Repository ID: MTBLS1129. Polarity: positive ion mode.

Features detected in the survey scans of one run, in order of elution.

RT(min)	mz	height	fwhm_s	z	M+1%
9.65	532.382	6.6e3	4	-	-
9.67	217.107	1.3e4	5	-	-
9.67	229.142	8.8e3	6	-	-
9.69	217.104	1.3e4	10	-	-
9.72	217.107	1.3e4	5	-	-
9.82	229.139	8.8e3	6	-	-
9.84	217.107	1.3e4	3	-	-
9.87	229.142	9.0e3	10	-	-
9.93	261.130	1.2e4	56	-	-
9.95	261.133	1.1e4	3	-	-
9.95	149.082	5.8e3	36	-	-
9.97	441.232	5.8e3	2	-	-
9.99	102.128	9.7e3	31	-	-
10.00	332.333	1.6e4	2	-	-
10.00	338.342	1.3e4	2	-	-
10.00	141.000	1.2e4	1	-	-
10.00	316.930	9.0e3	2	-	-
10.00	167.992	7.9e3	2	-	-
10.00	216.928	7.3e3	2	-	-
10.00	310.310	7.2e3	1	-	-
10.01	125.086	2.7e4	139	-	-
10.01	166.106	1.0e4	140	-	-
10.01	124.202	8.2e3	86	-	-
10.04	413.265	6.3e3	26	-	-
10.05	581.364	5.8e3	44	-	-
10.14	558.483	1.7e4	5	1	32
10.14	518.492	1.0e4	5	1	36
10.14	532.470	9.9e3	3	1	36
10.14	492.478	7.9e3	5	-	-
10.14	559.487	6.4e3	5	-	-
10.14	236.070	6.0e3	46	-	-
10.15	217.107	1.4e4	3	-	-
10.17	581.365	6.1e3	9	-	-
10.21	123.092	1.6e4	145	-	-
10.22	229.142	1.0e4	26	-	-
10.22	220.026	5.9e3	8	-	-
10.23	576.408	6.5e3	25	1	33
10.24	532.384	6.6e3	8	-	-
10.26	236.073	6.3e3	3	-	-
10.29	217.107	1.3e4	3	-	-
10.34	236.073	6.1e3	3	-	-
10.42	236.070	6.6e3	5	-	-
10.48	220.023	5.8e3	3	1	15
10.50	279.092	3.7e4	2	-	-
10.50	140.999	1.2e4	2	-	-
10.50	338.341	9.4e3	1	-	-
10.50	310.309	9.4e3	2	-	-
10.50	393.214	8.3e3	2	-	-
10.50	167.992	8.3e3	1	-	-
10.50	212.072	5.7e3	2	-	-
10.51	111.091	1.8e4	4	1	10
10.51	150.102	8.7e3	8	-	-
10.52	125.087	3.2e4	6	-	-
10.52	109.076	7.3e3	147	-	-
10.53	97.076	1.2e4	4	-	-
10.55	102.128	3.6e4	6	1	7
10.57	185.114	1.1e4	4	-	-
10.57	229.142	1.3e4	3	-	-
10.57	104.958	1.2e4	3	-	-
10.58	106.059	2.7e4	2	-	-
10.58	361.235	2.6e4	3	1	17
10.58	359.239	2.0e4	3	1	16
10.58	145.265	1.5e4	1	-	-
10.58	149.931	1.4e4	2	-	-
10.58	121.966	1.4e4	2	-	-
10.58	301.075	9.6e3	3	-	-
10.58	326.877	7.1e3	3	-	-
10.58	425.215	6.9e3	3	-	-
10.58	415.216	6.3e3	2	-	-
10.58	625.389	4.8e4	2	1	28
10.58	165.113	4.1e4	1	-	-
10.58	441.236	3.9e4	3	1	19
10.58	158.965	3.5e4	3	-	-
10.58	118.123	3.2e4	6	-	-
10.58	669.414	2.6e4	2	1	34
10.58	217.104	2.0e4	5	-	-
10.58	166.107	1.9e4	6	-	-
10.58	236.073	1.6e4	3	-	-
10.58	148.087	1.5e4	3	-	-
10.58	531.206	1.3e4	2	-	-
10.58	138.102	1.3e4	7	-	-
10.58	713.441	1.1e4	2	-	-
10.58	532.383	9.4e3	4	1	31
10.58	189.113	9.1e3	4	-	-
10.58	447.901	8.2e3	3	-	-
10.59	261.130	4.5e4	2	1	8
10.59	599.196	1.3e4	2	-	-
10.59	576.407	1.1e4	3	-	-
10.59	110.071	9.0e3	6	-	-
10.59	620.434	8.6e3	3	1	33
10.59	610.185	8.5e3	3	-	-
10.59	206.138	6.4e3	2	-	-
10.59	664.461	6.0e3	3	1	43
10.59	305.157	4.1e4	2	1	10
10.59	741.536	2.7e4	1	-	-
10.59	872.532	1.9e4	1	-	-
10.59	747.487	1.0e4	2	-	-
10.59	566.321	7.4e3	1	-	-
10.60	728.525	4.4e4	2	1	35
10.60	816.585	4.2e4	2	1	39
